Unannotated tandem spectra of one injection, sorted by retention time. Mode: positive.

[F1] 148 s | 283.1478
mass | I
129.0580 | 7
135.0795 | 7
138.0963 | 7
144.0586 | 7
169.0723 | 7
176.0635 | 7
199.1168 | 7
247.2356 | 11
251.0866 | 12
251.1251 | 7
262.0962 | 7
265.1403 | 10
281.1328 | 26
283.1507 | 100

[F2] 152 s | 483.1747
mass | I
137.0593 | 66
151.0398 | 34
167.0695 | 39
181.0498 | 64
189.1452 | 28
207.0752 | 34
250.0807 | 32
257.1022 | 27
271.1336 | 39
285.1079 | 34
315.1234 | 100
316.1253 | 28
395.1429 | 27
481.2733 | 56

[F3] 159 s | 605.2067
mass | I
121.0617 | 35
161.0600 | 46
163.0747 | 41
249.1087 | 67
265.1383 | 62
267.1522 | 42
291.1165 | 43
293.8384 | 37
307.1591 | 35
323.1530 | 57
335.1452 | 37
365.1347 | 100
405.7818 | 32
603.2028 | 99

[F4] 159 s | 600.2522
mass | I
131.0839 | 7
161.0934 | 5
188.0768 | 6
189.0915 | 7
190.0594 | 7
205.0865 | 7
235.0961 | 9
249.1117 | 100
250.1107 | 8
251.1212 | 13
267.1229 | 22
268.1282 | 16
365.1331 | 11
401.1732 | 8

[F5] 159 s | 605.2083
mass | I
240.2837 | 19
249.1116 | 71
250.1145 | 38
265.1396 | 52
266.1466 | 24
279.1347 | 25
291.1225 | 23
309.1324 | 22
337.1054 | 42
365.1326 | 100
366.1406 | 39
602.2139 | 30
602.7151 | 40
603.1966 | 69

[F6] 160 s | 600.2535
mass | I
143.0795 | 5
159.0798 | 8
171.0856 | 5
173.0576 | 6
187.0745 | 7
189.0921 | 7
219.0992 | 7
235.0920 | 5
249.1116 | 100
250.1156 | 12
251.1211 | 13
252.1248 | 5
265.1057 | 7
267.1210 | 64

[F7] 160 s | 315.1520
mass | I
105.0327 | 29
107.0483 | 15
121.0638 | 11
129.0693 | 11
149.0584 | 100
150.0619 | 13
151.0363 | 15
199.0741 | 12
211.0768 | 22
219.0773 | 13
225.0892 | 13
237.0933 | 17
279.1376 | 77
280.1388 | 20

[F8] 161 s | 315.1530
mass | I
105.0331 | 39
107.0503 | 8
111.0795 | 7
149.0591 | 100
150.0633 | 8
161.0952 | 7
165.0669 | 7
175.0730 | 9
177.0892 | 11
211.0730 | 10
223.0687 | 9
279.1363 | 51
280.1396 | 19
297.1462 | 7

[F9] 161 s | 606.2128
mass | I
215.0234 | 19
233.0716 | 19
257.0385 | 20
267.1579 | 100
291.1156 | 25
297.1533 | 24
337.0987 | 26
364.0752 | 20
365.1358 | 96
366.1434 | 26
515.1541 | 22
542.2100 | 25
603.2037 | 50
604.2078 | 38

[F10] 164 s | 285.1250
mass | I
105.0357 | 65
110.9734 | 55
121.0626 | 55
135.1156 | 82
139.1125 | 55
141.1242 | 55
142.0918 | 67
195.1723 | 59
201.0148 | 59
245.0552 | 55
252.1405 | 55
267.1644 | 73
268.1680 | 80
283.1521 | 100

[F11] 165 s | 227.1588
mass | I
99.0431 | 11
107.0852 | 14
109.1019 | 14
119.0476 | 11
147.0434 | 11
151.1097 | 29
173.1348 | 11
175.0377 | 42
176.0399 | 10
192.0368 | 10
207.0641 | 100
208.0677 | 11
209.1527 | 20
225.1110 | 10

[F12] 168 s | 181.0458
mass | I
97.0650 | 4
97.9684 | 6
101.0945 | 5
107.0706 | 11
110.0365 | 4
118.0399 | 4
119.0496 | 7
123.0434 | 4
147.0422 | 9
153.0546 | 9
163.1322 | 22
171.0652 | 9
179.0704 | 9
181.0484 | 100

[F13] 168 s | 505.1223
mass | I
108.0192 | 5
137.0631 | 6
181.0485 | 5
182.0490 | 7
185.1210 | 6
204.0706 | 6
209.1531 | 9
211.1677 | 7
261.1068 | 7
265.1367 | 6
267.1518 | 9
319.1028 | 5
325.0740 | 5
505.1288 | 100

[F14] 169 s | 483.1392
mass | I
137.0615 | 7
145.0529 | 5
151.0764 | 5
153.0589 | 8
181.0492 | 100
182.0528 | 17
203.0834 | 5
231.0650 | 17
249.0732 | 9
265.0762 | 5
267.1619 | 6
283.0808 | 11
325.0896 | 8
343.1027 | 8

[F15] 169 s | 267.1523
mass | I
115.0541 | 2
116.0625 | 2
127.0741 | 1
174.0596 | 1
187.0752 | 2
190.0609 | 3
205.0856 | 2
249.1102 | 20
249.1449 | 2
250.1124 | 6
250.1494 | 1
251.1218 | 2
265.1384 | 5
267.1562 | 100

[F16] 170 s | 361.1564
mass | I
105.0323 | 30
119.0487 | 11
137.0602 | 11
151.0439 | 10
163.0744 | 100
164.0793 | 15
165.0685 | 12
167.0703 | 17
175.0703 | 13
181.0867 | 15
271.1368 | 14
285.1103 | 18
317.1377 | 14
343.1581 | 14

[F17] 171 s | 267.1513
mass | I
115.0551 | 24
121.0637 | 14
159.0800 | 13
171.1218 | 12
173.0611 | 11
187.0768 | 12
203.0737 | 13
205.0847 | 13
206.0913 | 12
209.1145 | 28
217.0835 | 15
249.1098 | 100
250.1461 | 15
265.1406 | 26

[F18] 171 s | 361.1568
mass | I
105.0330 | 25
107.0486 | 10
137.0592 | 14
163.0738 | 100
167.0699 | 16
181.0849 | 13
189.0896 | 16
191.1052 | 7
221.0641 | 8
285.1110 | 18
313.1227 | 8
317.1327 | 10
327.1576 | 9
343.1555 | 9

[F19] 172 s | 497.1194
mass | I
110.0341 | 8
138.0308 | 7
142.0492 | 10
153.0519 | 13
181.0488 | 100
182.0524 | 19
267.1530 | 13
281.1536 | 16
325.0914 | 15
336.1429 | 10
337.1017 | 28
338.1019 | 10
343.0997 | 34
495.1811 | 10

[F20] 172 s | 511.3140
mass | I
127.0399 | 5
137.0608 | 8
153.0522 | 5
181.0493 | 17
267.1559 | 100
268.1599 | 17
279.1603 | 5
297.1017 | 5
322.1057 | 5
327.1602 | 5
343.1013 | 11
349.1593 | 5
365.6815 | 5
451.1779 | 5

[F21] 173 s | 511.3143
mass | I
120.0835 | 3
137.0574 | 7
151.0373 | 8
181.0473 | 16
249.1436 | 5
267.1551 | 100
268.1591 | 22
285.1011 | 3
309.1087 | 4
325.0907 | 5
336.0737 | 4
343.0988 | 6
416.1759 | 3
445.1437 | 4

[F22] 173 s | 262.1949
mass | I
102.0437 | 16
109.0991 | 29
115.0566 | 17
125.0964 | 22
127.1104 | 41
149.1334 | 19
171.1015 | 33
182.1081 | 18
189.1107 | 34
205.0880 | 22
209.1516 | 100
227.1269 | 67
227.1639 | 67
245.1384 | 62

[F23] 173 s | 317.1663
mass | I
105.0338 | 28
107.0503 | 12
133.0655 | 13
149.0594 | 100
151.1107 | 10
167.0351 | 10
167.1132 | 8
177.0924 | 10
209.1187 | 8
223.1332 | 14
242.1363 | 9
244.1017 | 8
281.1803 | 17
283.1489 | 11

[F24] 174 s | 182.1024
mass | I
107.0696 | 17
108.0213 | 3
121.1031 | 3
124.0150 | 5
125.0467 | 3
140.0516 | 4
149.0623 | 3
159.9691 | 3
160.0804 | 3
163.1315 | 100
164.1365 | 17
165.0897 | 9
180.0712 | 6
182.1046 | 9

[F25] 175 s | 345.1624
mass | I
105.0334 | 45
122.0378 | 15
131.0446 | 16
133.0625 | 18
137.0590 | 38
163.0742 | 100
164.0756 | 10
177.0922 | 11
181.0487 | 22
185.1142 | 39
186.1162 | 10
191.0351 | 12
295.1340 | 10
343.0771 | 11

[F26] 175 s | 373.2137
mass | I
91.0537 | 11
109.1004 | 26
123.0803 | 23
133.1005 | 100
135.0779 | 15
135.1165 | 29
137.0945 | 26
149.1335 | 14
185.1142 | 25
191.1426 | 62
193.1581 | 36
209.1535 | 36
211.1664 | 61
212.1709 | 16

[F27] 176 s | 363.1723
mass | I
105.0321 | 75
131.0473 | 36
137.0595 | 59
163.0744 | 100
164.0781 | 48
169.0489 | 35
177.0933 | 26
181.0499 | 25
267.0666 | 25
294.1790 | 39
295.1289 | 32
305.1158 | 26
361.1826 | 29
363.1700 | 31

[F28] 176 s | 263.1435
mass | I
97.1026 | 10
99.0443 | 13
125.0954 | 46
171.1011 | 59
172.1059 | 14
173.0578 | 13
189.1110 | 64
205.0842 | 11
209.1531 | 37
227.1288 | 95
227.1638 | 29
228.1291 | 14
245.1377 | 100
246.1400 | 21

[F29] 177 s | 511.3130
mass | I
145.0506 | 4
163.9058 | 4
167.0699 | 7
181.0490 | 23
219.2067 | 4
243.0839 | 4
247.1003 | 5
258.0914 | 4
265.1373 | 7
266.9107 | 5
267.1555 | 100
268.1585 | 20
285.1319 | 11
297.1018 | 5

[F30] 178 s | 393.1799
mass | I
97.1023 | 63
134.0610 | 68
153.0239 | 81
167.0705 | 100
182.0733 | 61
185.1162 | 63
189.1179 | 66
193.0810 | 61
195.1252 | 66
197.0908 | 61
247.1711 | 76
299.1514 | 76
356.2613 | 61
391.1657 | 83

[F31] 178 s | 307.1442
mass | I
116.0668 | 20
121.0988 | 30
125.0623 | 17
168.0707 | 20
191.0696 | 18
225.1633 | 19
230.1368 | 19
234.9604 | 18
249.1096 | 24
257.0545 | 17
289.1393 | 29
291.0945 | 19
292.1231 | 20
305.1339 | 100

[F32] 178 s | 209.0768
mass | I
107.0462 | 13
131.0490 | 17
133.0985 | 32
137.0939 | 13
145.0275 | 14
147.0446 | 10
149.0582 | 35
153.0535 | 19
177.0545 | 100
181.0838 | 14
191.0688 | 32
193.0852 | 10
207.1359 | 13
209.0786 | 95

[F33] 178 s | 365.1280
mass | I
125.0578 | 23
136.0467 | 38
141.0888 | 24
162.0581 | 22
218.1273 | 33
229.1215 | 25
236.1394 | 100
243.0974 | 32
258.9066 | 25
303.1881 | 23
310.2108 | 27
357.1774 | 25
363.1379 | 31
363.1815 | 33

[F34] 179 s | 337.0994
mass | I
123.0781 | 6
143.9798 | 4
167.0695 | 5
202.0310 | 4
208.0979 | 4
227.1006 | 4
245.0656 | 4
245.1338 | 6
249.9607 | 4
257.2489 | 4
259.0890 | 4
335.1458 | 6
335.1880 | 10
337.1024 | 100

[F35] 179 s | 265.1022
mass | I
115.0550 | 70
128.0624 | 42
133.1027 | 43
145.0630 | 75
167.1109 | 43
173.0590 | 100
190.0587 | 67
205.0853 | 78
206.0873 | 52
209.1179 | 82
217.0821 | 57
218.0934 | 42
249.1435 | 86
263.1231 | 55

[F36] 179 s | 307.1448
mass | I
99.0455 | 31
109.0641 | 33
125.0934 | 29
151.0716 | 30
152.9935 | 31
174.0774 | 29
199.1504 | 38
211.0740 | 44
235.1402 | 32
247.0679 | 31
263.0710 | 31
269.1371 | 30
291.1502 | 31
305.1346 | 100

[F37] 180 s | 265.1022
mass | I
102.0458 | 30
115.0531 | 39
128.0606 | 22
173.0576 | 66
174.0588 | 32
190.0616 | 24
195.0946 | 24
205.0836 | 100
207.1375 | 28
209.1163 | 70
210.1265 | 23
217.0852 | 38
247.0917 | 23
249.1463 | 44

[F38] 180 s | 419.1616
mass | I
115.0543 | 18
145.0637 | 24
167.0692 | 33
173.0586 | 25
190.0613 | 20
205.0846 | 100
206.0881 | 17
217.0849 | 41
235.0947 | 38
265.1058 | 29
330.1105 | 37
351.1206 | 16
383.1483 | 24
401.1577 | 22

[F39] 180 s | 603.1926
mass | I
167.0712 | 33
205.0875 | 26
217.0866 | 29
227.0578 | 80
245.0682 | 43
265.1044 | 58
291.1183 | 28
307.1483 | 36
331.1147 | 52
365.1299 | 29
401.1526 | 25
415.1622 | 100
416.1624 | 57
417.1642 | 27

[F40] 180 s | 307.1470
mass | I
102.0478 | 5
121.0988 | 5
149.0720 | 5
204.0565 | 5
221.0858 | 5
229.1245 | 5
234.1595 | 5
235.1097 | 6
245.0625 | 7
261.0800 | 5
265.0787 | 5
289.1404 | 7
305.1327 | 15
307.1501 | 100

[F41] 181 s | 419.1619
mass | I
115.0535 | 14
117.0702 | 12
145.0631 | 14
167.0690 | 32
173.0587 | 17
190.0627 | 13
205.0856 | 100
217.0849 | 36
235.0949 | 30
247.0932 | 14
265.1065 | 22
330.1082 | 18
383.1489 | 21
401.1547 | 17

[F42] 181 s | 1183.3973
mass | I
173.0585 | 4
185.0377 | 4
309.0948 | 5
419.1705 | 5
422.1718 | 4
441.1541 | 5
443.1830 | 4
558.6425 | 4
598.2561 | 4
599.2562 | 6
603.2048 | 100
604.2098 | 34
605.2075 | 15
760.2739 | 4

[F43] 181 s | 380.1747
mass | I
123.0449 | 8
125.1023 | 7
150.0677 | 13
171.1012 | 24
181.1275 | 7
189.1113 | 19
190.1116 | 13
211.0936 | 8
227.0677 | 7
248.1380 | 100
249.1382 | 26
250.1462 | 9
341.3427 | 8
380.1722 | 12

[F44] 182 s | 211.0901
mass | I
105.0312 | 14
109.1018 | 10
123.0789 | 11
125.9867 | 10
135.0804 | 12
135.1142 | 12
149.0573 | 31
151.1101 | 10
167.0693 | 12
191.1053 | 14
193.1188 | 10
193.1555 | 13
209.0791 | 12
211.0936 | 100

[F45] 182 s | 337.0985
mass | I
133.0683 | 13
135.0807 | 15
145.0889 | 13
155.0761 | 13
168.0862 | 13
206.1551 | 13
225.1156 | 13
243.1553 | 14
253.1898 | 17
257.2429 | 13
261.1508 | 13
263.1346 | 13
294.1383 | 14
335.1786 | 100

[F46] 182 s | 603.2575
mass | I
171.0302 | 6
209.0482 | 17
209.0799 | 4
210.0499 | 6
227.0576 | 35
228.0625 | 4
235.0969 | 4
245.0681 | 41
246.0701 | 4
263.0803 | 23
365.1309 | 6
415.1633 | 100
416.1640 | 17
433.1710 | 6

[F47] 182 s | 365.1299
mass | I
130.9941 | 2
137.0597 | 4
147.0497 | 3
161.0549 | 2
176.0688 | 2
195.0169 | 2
239.1325 | 2
262.0802 | 3
272.1266 | 3
285.1180 | 2
309.1913 | 4
321.1041 | 2
363.1772 | 4
365.1354 | 100

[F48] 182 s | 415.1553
mass | I
105.0378 | 38
153.0205 | 52
167.0682 | 44
209.0452 | 44
211.0927 | 55
227.0578 | 100
227.0887 | 44
228.0643 | 60
229.1035 | 42
245.0716 | 64
263.0829 | 62
303.0947 | 39
375.1751 | 45
413.2628 | 44

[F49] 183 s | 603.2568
mass | I
209.0470 | 44
227.0582 | 50
228.0657 | 10
245.0702 | 42
246.0740 | 11
247.0795 | 12
263.0793 | 34
263.1184 | 9
365.1342 | 15
387.1637 | 10
415.1627 | 100
416.1670 | 12
417.1724 | 14
601.2754 | 9

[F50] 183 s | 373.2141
mass | I
95.0833 | 8
105.0704 | 9
109.1006 | 16
119.0832 | 7
123.0797 | 5
133.0997 | 9
135.0797 | 6
135.1162 | 27
137.0955 | 9
147.0416 | 6
175.1446 | 17
191.1422 | 7
193.1574 | 49
211.1683 | 100

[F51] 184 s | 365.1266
mass | I
103.0525 | 95
163.0744 | 100
165.0890 | 57
177.0859 | 55
181.1008 | 57
185.1147 | 57
189.1261 | 59
211.0982 | 75
219.1391 | 59
256.0895 | 52
267.1804 | 61
274.1045 | 61
300.1425 | 64
303.1466 | 64

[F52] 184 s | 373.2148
mass | I
107.0841 | 6
109.0997 | 23
119.0843 | 4
123.0800 | 4
133.1008 | 8
135.1157 | 23
175.1469 | 23
176.1487 | 6
193.1575 | 35
194.1596 | 6
209.1564 | 4
211.1687 | 100
212.1714 | 15
213.1752 | 6

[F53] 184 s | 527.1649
mass | I
125.0586 | 8
153.0538 | 23
154.0630 | 5
155.0726 | 5
181.0489 | 100
182.0518 | 12
183.0575 | 7
185.0798 | 29
199.0591 | 19
267.1555 | 4
275.0928 | 4
310.1108 | 4
343.0997 | 20
365.1391 | 6

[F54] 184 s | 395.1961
mass | I
105.0670 | 69
123.0450 | 72
159.1254 | 85
167.0310 | 69
210.0959 | 69
221.1390 | 64
225.0379 | 64
241.0671 | 64
244.1141 | 67
283.0470 | 67
295.1312 | 72
317.2182 | 62
393.1817 | 100
393.2201 | 90

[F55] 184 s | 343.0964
mass | I
105.0334 | 33
107.0419 | 6
125.0590 | 7
127.0085 | 5
137.0576 | 7
141.0888 | 5
163.0743 | 100
179.1129 | 5
181.0484 | 24
199.0588 | 5
211.0364 | 6
223.1421 | 6
313.1046 | 8
341.1539 | 10

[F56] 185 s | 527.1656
mass | I
125.0593 | 5
139.0769 | 5
153.0536 | 14
170.0525 | 4
181.0484 | 100
182.0533 | 9
183.0572 | 4
185.0821 | 12
199.0593 | 13
283.1466 | 4
325.0897 | 11
343.0997 | 20
365.1339 | 7
525.2622 | 4

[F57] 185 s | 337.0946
mass | I
115.0651 | 34
181.0927 | 33
206.9893 | 30
207.1409 | 33
212.0137 | 32
223.0945 | 50
234.1503 | 38
243.1180 | 30
251.1060 | 36
282.1412 | 32
300.1078 | 30
327.2069 | 30
335.1415 | 47
335.1830 | 100

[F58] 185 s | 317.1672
mass | I
105.0324 | 36
107.0480 | 100
125.0933 | 11
131.0503 | 8
133.0641 | 43
145.0637 | 10
147.0820 | 10
149.0595 | 90
150.0614 | 15
187.1092 | 15
196.0899 | 8
197.1214 | 11
268.1073 | 13
281.1458 | 13

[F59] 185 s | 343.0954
mass | I
105.0326 | 56
129.0715 | 7
137.0600 | 7
151.0747 | 8
163.0743 | 100
163.1119 | 6
164.0784 | 14
181.0482 | 22
215.0292 | 6
241.0652 | 7
275.1125 | 6
309.1652 | 8
311.1870 | 6
325.0904 | 14

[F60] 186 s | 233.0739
mass | I
107.0852 | 3
147.1171 | 3
149.0938 | 3
153.0869 | 3
161.9542 | 3
168.0732 | 4
182.0786 | 3
184.0800 | 3
199.0802 | 3
201.0966 | 3
212.0918 | 5
220.0965 | 3
231.0994 | 5
233.0776 | 100

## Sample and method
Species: Homo sapiens
Acquired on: maXis
Material: skin swab
Data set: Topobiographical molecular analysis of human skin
